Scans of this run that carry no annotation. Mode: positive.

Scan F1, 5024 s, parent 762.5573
moz 100.1122, y 1.00
moz 184.0732, y 0.98
moz 495.2657, y 0.24
moz 551.3277, y 0.13
moz 124.9998, y 0.05
moz 185.0768, y 0.04
moz 439.2033, y 0.03
moz 607.3898, y 0.03

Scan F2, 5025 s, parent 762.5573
moz 663.4510, y 1.00
moz 183.9990, y 0.21
moz 607.4429, y 0.11
moz 744.6310, y 0.07
moz 664.3877, y 0.04
moz 745.5959, y 0.03
moz 577.6379, y 0.02
moz 283.1605, y 0.02

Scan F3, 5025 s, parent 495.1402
moz 259.0648, y 1.00
moz 439.2031, y 0.29
moz 383.1404, y 0.12

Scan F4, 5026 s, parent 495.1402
moz 259.0745, y 1.00
moz 439.2175, y 0.43
moz 477.3900, y 0.09
moz 476.5619, y 0.05
moz 435.4065, y 0.04
moz 437.3387, y 0.03
moz 478.3335, y 0.02

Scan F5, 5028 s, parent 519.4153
moz 501.3761, y 1.00
moz 459.3137, y 0.22
moz 502.3615, y 0.20
moz 445.2227, y 0.19
moz 461.1741, y 0.16
moz 387.2373, y 0.10
moz 503.1667, y 0.08
moz 255.1895, y 0.08
moz 457.4631, y 0.08
moz 483.4002, y 0.07
moz 475.4102, y 0.07
moz 484.3744, y 0.06
moz 313.1447, y 0.06
moz 447.3822, y 0.06
moz 462.2916, y 0.06
moz 327.2369, y 0.05
moz 510.7080, y 0.05
moz 431.4504, y 0.05
moz 420.3634, y 0.05
moz 476.3506, y 0.05
moz 443.3624, y 0.04
moz 325.2446, y 0.04
moz 195.0479, y 0.04
moz 137.0864, y 0.04
moz 419.3750, y 0.04
moz 151.0523, y 0.04
moz 403.3239, y 0.04
moz 253.1636, y 0.04

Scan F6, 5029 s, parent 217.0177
moz 173.0609, y 1.00
moz 199.1766, y 0.88
moz 157.0650, y 0.78
moz 176.0076, y 0.59
moz 155.1099, y 0.47
moz 158.0436, y 0.41
moz 175.1259, y 0.24
moz 161.1572, y 0.19
moz 183.0602, y 0.16
moz 159.0838, y 0.15
moz 200.1247, y 0.15
moz 189.2129, y 0.14
moz 185.1349, y 0.08
moz 99.0853, y 0.08
moz 137.0068, y 0.08
moz 181.1890, y 0.07
moz 147.0646, y 0.07
moz 143.0723, y 0.07
moz 121.1024, y 0.05
moz 156.1704, y 0.05
moz 111.0439, y 0.05
moz 174.0977, y 0.05
moz 129.0055, y 0.05
moz 171.1156, y 0.04
moz 131.0283, y 0.04
moz 165.1243, y 0.03
moz 114.0419, y 0.03
moz 118.9396, y 0.03

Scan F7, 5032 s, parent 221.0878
moz 118.9838, y 1.00
moz 221.0875, y 0.66
moz 161.0307, y 0.47
moz 179.0413, y 0.19
moz 104.9682, y 0.12
moz 116.9682, y 0.09
moz 132.9994, y 0.05
moz 102.9526, y 0.05
moz 90.9525, y 0.03
moz 136.9943, y 0.02
moz 160.9268, y 0.02

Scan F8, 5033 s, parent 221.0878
moz 203.1068, y 1.00
moz 161.0516, y 0.24
moz 179.0789, y 0.17
moz 175.1539, y 0.16
moz 163.1996, y 0.12
moz 204.0509, y 0.10
moz 151.0725, y 0.09
moz 125.0677, y 0.08
moz 165.1529, y 0.08
moz 137.1015, y 0.07
moz 147.1918, y 0.06
moz 185.1886, y 0.06
moz 193.1993, y 0.06
moz 149.1662, y 0.05
moz 113.0765, y 0.05
moz 161.8294, y 0.04
moz 133.0881, y 0.04
moz 96.9994, y 0.04
moz 139.0486, y 0.04
moz 95.0763, y 0.04
moz 123.0500, y 0.03
moz 178.0510, y 0.03
moz 143.1772, y 0.02
moz 180.0839, y 0.02

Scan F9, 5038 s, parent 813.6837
moz 184.0083, y 1.00
moz 795.6459, y 0.42
moz 628.6221, y 0.14
moz 796.5870, y 0.06
moz 753.7612, y 0.05
moz 754.6808, y 0.05
moz 673.6653, y 0.04
moz 755.8099, y 0.04
moz 771.5027, y 0.03
moz 631.1146, y 0.03

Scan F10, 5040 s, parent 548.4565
moz 100.1121, y 1.00
moz 101.1153, y 0.14
moz 123.0809, y 0.05
moz 95.0855, y 0.05
moz 133.0864, y 0.04
moz 123.1152, y 0.04
moz 339.9918, y 0.04
moz 269.2287, y 0.04
moz 311.7327, y 0.03
moz 113.9537, y 0.03
moz 446.3618, y 0.03
moz 413.3981, y 0.03
moz 284.7544, y 0.03
moz 368.3936, y 0.03
moz 444.8945, y 0.03
moz 470.8469, y 0.03
moz 297.3568, y 0.03

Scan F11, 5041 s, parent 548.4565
moz 530.4093, y 1.00
moz 531.4213, y 0.82
moz 449.4171, y 0.36
moz 475.5003, y 0.21
moz 490.3170, y 0.21
moz 305.1454, y 0.19
moz 488.4355, y 0.17
moz 418.3260, y 0.14
moz 448.4500, y 0.13
moz 491.3527, y 0.11
moz 306.2291, y 0.10
moz 431.1266, y 0.10
moz 493.3282, y 0.09
moz 471.4901, y 0.09
moz 417.5012, y 0.09
moz 539.3433, y 0.09
moz 513.2379, y 0.09
moz 506.6146, y 0.08
moz 489.2804, y 0.08
moz 461.3732, y 0.07
moz 436.4059, y 0.07
moz 435.4837, y 0.06
moz 345.2090, y 0.06
moz 221.1334, y 0.06
moz 485.4165, y 0.06
moz 303.2436, y 0.06
moz 407.3295, y 0.06
moz 472.4085, y 0.05

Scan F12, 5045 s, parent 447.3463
moz 289.0834, y 1.00
moz 141.0542, y 0.68
moz 307.1867, y 0.33
moz 85.0849, y 0.17
moz 99.0872, y 0.16
moz 148.9893, y 0.05
moz 431.1208, y 0.02

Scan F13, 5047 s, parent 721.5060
moz 703.6635, y 1.00
moz 661.6003, y 0.74
moz 663.4930, y 0.33
moz 647.4779, y 0.27
moz 591.4549, y 0.27
moz 184.1213, y 0.23
moz 533.5385, y 0.23
moz 704.4497, y 0.22
moz 702.8593, y 0.21
moz 589.4716, y 0.14
moz 531.6116, y 0.14
moz 475.4657, y 0.14
moz 489.4687, y 0.13
moz 633.5555, y 0.12
moz 687.4363, y 0.12
moz 517.2061, y 0.12
moz 485.5613, y 0.12
moz 659.7179, y 0.11
moz 534.5499, y 0.11
moz 611.9785, y 0.11
moz 521.4142, y 0.11
moz 397.1708, y 0.11
moz 551.3009, y 0.10
moz 477.3226, y 0.10
moz 705.2203, y 0.10
moz 664.6337, y 0.10
moz 559.3503, y 0.09
moz 547.3314, y 0.09

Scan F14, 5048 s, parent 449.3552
moz 291.1102, y 1.00
moz 290.1463, y 0.95
moz 141.0178, y 0.88
moz 431.3422, y 0.74
moz 142.0910, y 0.68
moz 449.3540, y 0.59
moz 289.1592, y 0.47
moz 309.1208, y 0.36
moz 308.1534, y 0.27
moz 389.2852, y 0.23
moz 143.0461, y 0.20
moz 432.2021, y 0.13
moz 391.3639, y 0.13
moz 430.6676, y 0.09
moz 307.2208, y 0.09
moz 433.0704, y 0.08
moz 149.0710, y 0.07
moz 149.8636, y 0.05
moz 405.3388, y 0.05
moz 361.3763, y 0.05
moz 413.3794, y 0.05
moz 403.3875, y 0.05
moz 349.3001, y 0.05
moz 393.1906, y 0.04
moz 123.0751, y 0.04
moz 414.2962, y 0.04
moz 347.3224, y 0.04
moz 261.0925, y 0.04

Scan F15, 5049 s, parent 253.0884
moz 210.9655, y 1.00
moz 235.1068, y 0.50
moz 194.9875, y 0.19
moz 192.9746, y 0.15
moz 217.0696, y 0.11
moz 59.0385, y 0.08
moz 168.9101, y 0.07
moz 207.1733, y 0.05
moz 123.0377, y 0.04
moz 179.0620, y 0.04
moz 197.1487, y 0.04
moz 236.1287, y 0.03
moz 165.0253, y 0.03
moz 175.1124, y 0.02
moz 155.1542, y 0.02
moz 211.7634, y 0.02

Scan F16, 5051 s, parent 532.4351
moz 515.4228, y 1.00
moz 514.4557, y 0.40
moz 433.4169, y 0.20
moz 472.5094, y 0.16
moz 497.3386, y 0.10
moz 444.3094, y 0.09
moz 474.3190, y 0.09
moz 458.3709, y 0.06
moz 375.2834, y 0.05
moz 523.5110, y 0.05
moz 346.3535, y 0.05
moz 344.1962, y 0.04
moz 297.2516, y 0.04
moz 490.5048, y 0.04
moz 488.2839, y 0.04
moz 455.4332, y 0.04
moz 496.5087, y 0.04
moz 486.4820, y 0.04
moz 456.4225, y 0.04
moz 195.1521, y 0.04
moz 447.4189, y 0.03
moz 405.2831, y 0.03
moz 457.3619, y 0.03
moz 445.7791, y 0.03
moz 330.3541, y 0.03
moz 459.5370, y 0.03
moz 371.3564, y 0.03
moz 431.1866, y 0.03

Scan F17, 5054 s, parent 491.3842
moz 473.3383, y 1.00
moz 491.3907, y 0.49
moz 431.4008, y 0.26
moz 433.2672, y 0.17
moz 435.2627, y 0.12
moz 403.2733, y 0.12
moz 455.3476, y 0.11
moz 474.3683, y 0.10
moz 417.3437, y 0.09
moz 483.1116, y 0.08
moz 445.4193, y 0.08
moz 392.3593, y 0.08
moz 329.1201, y 0.07
moz 429.4652, y 0.05
moz 449.3456, y 0.05
moz 391.2358, y 0.05
moz 447.4562, y 0.04
moz 432.3852, y 0.04
moz 456.3139, y 0.04
moz 333.1767, y 0.04
moz 434.3650, y 0.04
moz 446.4815, y 0.04
moz 319.1181, y 0.04
moz 379.3335, y 0.03
moz 225.1101, y 0.03
moz 450.0992, y 0.03
moz 347.3122, y 0.03
moz 361.0861, y 0.03

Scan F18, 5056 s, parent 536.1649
moz 299.0618, y 1.00
moz 281.0512, y 0.84
moz 149.0449, y 0.59
moz 415.0368, y 0.49
moz 344.9763, y 0.22
moz 359.0286, y 0.15
moz 417.8570, y 0.14
moz 476.8710, y 0.14
moz 221.0840, y 0.12
moz 167.0553, y 0.11
moz 341.0179, y 0.11
moz 223.0633, y 0.10
moz 326.9659, y 0.06
moz 239.0944, y 0.06
moz 100.1122, y 0.06
moz 147.0654, y 0.04
moz 358.8439, y 0.04
moz 320.9191, y 0.04
moz 225.0432, y 0.03
moz 503.1083, y 0.03
moz 355.0700, y 0.02
moz 302.9089, y 0.02

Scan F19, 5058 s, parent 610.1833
moz 355.0695, y 1.00
moz 285.0095, y 0.34
moz 221.0841, y 0.30
moz 299.0616, y 0.21
moz 149.0448, y 0.21
moz 281.0509, y 0.17
moz 239.0946, y 0.14
moz 400.9847, y 0.13
moz 415.0364, y 0.10
moz 283.2629, y 0.09
moz 418.9943, y 0.06
moz 344.9763, y 0.06
moz 266.9992, y 0.05
moz 100.1121, y 0.04
moz 167.0553, y 0.04
moz 225.0428, y 0.02

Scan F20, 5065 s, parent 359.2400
moz 341.2946, y 1.00
moz 299.0347, y 0.72
moz 342.1469, y 0.43
moz 271.1716, y 0.32
moz 301.2731, y 0.31
moz 285.0751, y 0.28
moz 123.0700, y 0.24
moz 313.2688, y 0.22
moz 211.0382, y 0.20
moz 323.2645, y 0.18
moz 247.2089, y 0.15
moz 197.2372, y 0.13
moz 233.1986, y 0.11
moz 237.1011, y 0.10
moz 255.1657, y 0.10
moz 325.1866, y 0.10
moz 133.0162, y 0.10
moz 136.9955, y 0.10
moz 303.1241, y 0.09
moz 311.1631, y 0.09
moz 267.2247, y 0.09
moz 219.1483, y 0.09
moz 316.1332, y 0.09
moz 229.0930, y 0.09
moz 315.0121, y 0.09
moz 253.1354, y 0.08
moz 300.0478, y 0.08
moz 298.1959, y 0.08

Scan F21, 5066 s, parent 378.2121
moz 360.2434, y 1.00
moz 361.1596, y 0.64
moz 318.1836, y 0.36
moz 343.1606, y 0.22
moz 99.0732, y 0.20
moz 123.0646, y 0.19
moz 359.2620, y 0.18
moz 97.0289, y 0.18
moz 115.1072, y 0.18
moz 112.9757, y 0.16
moz 319.1174, y 0.16
moz 321.2024, y 0.14
moz 100.1144, y 0.11
moz 141.0018, y 0.11
moz 95.0802, y 0.09
moz 289.1310, y 0.09
moz 101.0585, y 0.08
moz 139.1289, y 0.08
moz 342.2208, y 0.08
moz 293.2526, y 0.07
moz 320.1920, y 0.07
moz 137.0566, y 0.07
moz 335.3075, y 0.07
moz 333.1746, y 0.07
moz 280.1713, y 0.06
moz 150.9040, y 0.06
moz 248.1263, y 0.06
moz 314.9909, y 0.06

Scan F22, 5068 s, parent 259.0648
moz 241.0563, y 1.00
moz 217.0469, y 0.56
moz 242.1168, y 0.50
moz 199.0871, y 0.37
moz 156.8983, y 0.24
moz 231.1224, y 0.20
moz 175.0224, y 0.19
moz 184.9481, y 0.17
moz 213.1298, y 0.11
moz 203.1915, y 0.11
moz 201.1032, y 0.11
moz 189.1387, y 0.09
moz 230.1341, y 0.08
moz 166.9446, y 0.07
moz 151.0028, y 0.06
moz 198.1855, y 0.04
moz 227.1622, y 0.04
moz 147.0556, y 0.04
moz 86.0461, y 0.04
moz 169.1800, y 0.04
moz 83.0598, y 0.04
moz 173.1466, y 0.04
moz 104.9303, y 0.04
moz 161.1769, y 0.04
moz 145.1551, y 0.03
moz 211.1389, y 0.03
moz 208.0721, y 0.02
moz 123.1454, y 0.02

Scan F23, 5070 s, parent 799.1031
moz 184.0730, y 1.00
moz 429.0668, y 0.41
moz 100.1119, y 0.16
moz 314.9229, y 0.12
moz 146.9818, y 0.12
moz 428.0674, y 0.07
moz 740.5280, y 0.07
moz 410.0332, y 0.06
moz 770.4036, y 0.06
moz 235.1320, y 0.06
moz 615.5392, y 0.06
moz 179.1047, y 0.06
moz 643.8461, y 0.05
moz 491.3535, y 0.05
moz 357.4013, y 0.05
moz 675.4352, y 0.05
moz 433.7276, y 0.05
moz 470.2526, y 0.05
moz 177.8404, y 0.05

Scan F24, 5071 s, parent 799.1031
moz 781.7205, y 1.00
moz 739.6978, y 0.67
moz 780.8518, y 0.51
moz 740.7220, y 0.39
moz 739.0076, y 0.25
moz 755.6210, y 0.24
moz 184.0521, y 0.20
moz 605.2141, y 0.13
moz 705.6543, y 0.11
moz 764.6530, y 0.11
moz 657.6429, y 0.10
moz 763.7927, y 0.10
moz 782.6964, y 0.09
moz 658.7889, y 0.09
moz 714.0016, y 0.09
moz 669.5571, y 0.09
moz 738.0157, y 0.09
moz 711.7922, y 0.09
moz 427.3090, y 0.08
moz 429.2608, y 0.08
moz 756.6439, y 0.08
moz 593.5973, y 0.08
moz 627.4800, y 0.07
moz 741.7764, y 0.07
moz 497.4549, y 0.07
moz 525.6072, y 0.07
moz 642.5189, y 0.07
moz 617.3785, y 0.07

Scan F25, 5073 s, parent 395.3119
moz 377.2916, y 1.00
moz 335.1994, y 0.28
moz 359.3317, y 0.19
moz 151.1571, y 0.15
moz 378.2089, y 0.14
moz 193.1171, y 0.12
moz 333.1165, y 0.09
moz 165.1322, y 0.09
moz 337.2446, y 0.08
moz 109.1067, y 0.08
moz 125.0616, y 0.07
moz 111.1143, y 0.06
moz 353.2643, y 0.06
moz 293.0918, y 0.06
moz 351.3444, y 0.06
moz 123.0691, y 0.06
moz 95.1223, y 0.06
moz 235.1961, y 0.05
moz 307.1834, y 0.05
moz 191.1010, y 0.05
moz 149.1255, y 0.05
moz 279.1317, y 0.05
moz 137.0945, y 0.05
moz 321.3021, y 0.05
moz 265.2077, y 0.05
moz 338.1945, y 0.05
moz 239.2565, y 0.04
moz 349.3665, y 0.04

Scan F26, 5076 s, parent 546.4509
moz 447.3035, y 1.00
moz 529.3724, y 0.20
moz 528.4351, y 0.10
moz 527.5350, y 0.03
moz 486.4234, y 0.03
moz 488.3517, y 0.03

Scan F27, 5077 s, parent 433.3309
moz 98.9843, y 1.00
moz 149.0233, y 0.40
moz 210.9501, y 0.16
moz 208.9528, y 0.12
moz 320.9208, y 0.03
moz 212.9465, y 0.02
moz 123.1167, y 0.02

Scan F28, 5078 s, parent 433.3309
moz 275.0427, y 1.00
moz 289.0420, y 0.98
moz 141.0356, y 0.69
moz 127.0210, y 0.59
moz 320.8872, y 0.56
moz 322.8578, y 0.50
moz 85.1063, y 0.34
moz 293.1266, y 0.24
moz 415.3238, y 0.21
moz 307.1234, y 0.20
moz 148.9292, y 0.18
moz 99.0683, y 0.14
moz 318.9268, y 0.08
moz 210.9443, y 0.06
moz 416.2509, y 0.05
moz 208.8291, y 0.05
moz 375.3421, y 0.04
moz 414.4768, y 0.04
moz 345.1164, y 0.04
moz 373.2089, y 0.04
moz 321.9828, y 0.03
moz 323.9389, y 0.03
moz 397.2234, y 0.03
moz 239.0547, y 0.02
moz 389.2921, y 0.02
moz 166.9897, y 0.02
moz 287.8784, y 0.02

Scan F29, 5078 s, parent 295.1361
moz 237.0564, y 1.00
moz 277.1495, y 0.93
moz 259.2339, y 0.15
moz 235.0660, y 0.15
moz 249.2600, y 0.12
moz 123.0068, y 0.11
moz 149.1391, y 0.08
moz 207.0501, y 0.07
moz 221.1281, y 0.07
moz 278.1163, y 0.07
moz 267.2020, y 0.06
moz 238.0998, y 0.05
moz 193.1598, y 0.05
moz 253.1357, y 0.05
moz 165.0741, y 0.05
moz 179.0320, y 0.05
moz 137.0547, y 0.05
moz 157.0986, y 0.04
moz 241.2036, y 0.04
moz 177.1536, y 0.04
moz 195.1324, y 0.04
moz 219.2229, y 0.04
moz 109.1344, y 0.04
moz 231.2045, y 0.03
moz 217.1625, y 0.03
moz 161.1089, y 0.03
moz 151.1618, y 0.03
moz 209.0965, y 0.03

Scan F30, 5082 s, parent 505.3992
moz 487.5285, y 1.00
moz 447.1513, y 0.33
moz 445.3215, y 0.25
moz 417.1725, y 0.20
moz 469.5551, y 0.18
moz 488.4095, y 0.16
moz 283.1403, y 0.10
moz 281.1248, y 0.10
moz 471.4003, y 0.10
moz 496.9014, y 0.09
moz 411.4567, y 0.09
moz 486.8302, y 0.09
moz 343.3549, y 0.07
moz 391.3660, y 0.07
moz 429.3622, y 0.06
moz 315.2989, y 0.06
moz 449.4849, y 0.06
moz 446.0648, y 0.06
moz 407.4993, y 0.06
moz 431.2612, y 0.06
moz 463.3248, y 0.06
moz 420.4261, y 0.06
moz 443.4539, y 0.06
moz 263.2448, y 0.05
moz 405.7353, y 0.05
moz 269.2813, y 0.05
moz 473.4374, y 0.05
moz 197.2301, y 0.05

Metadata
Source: Mus musculus
Acquired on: LTQ Orbitrap Velos Pro
Method: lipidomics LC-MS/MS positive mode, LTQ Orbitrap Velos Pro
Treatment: mock inoculation (PBS)
Time: 1 days
Material: lung
Dataset: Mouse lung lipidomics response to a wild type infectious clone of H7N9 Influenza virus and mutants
